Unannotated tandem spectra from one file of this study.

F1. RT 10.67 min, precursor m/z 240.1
125.0 (999)
240.1 (317)
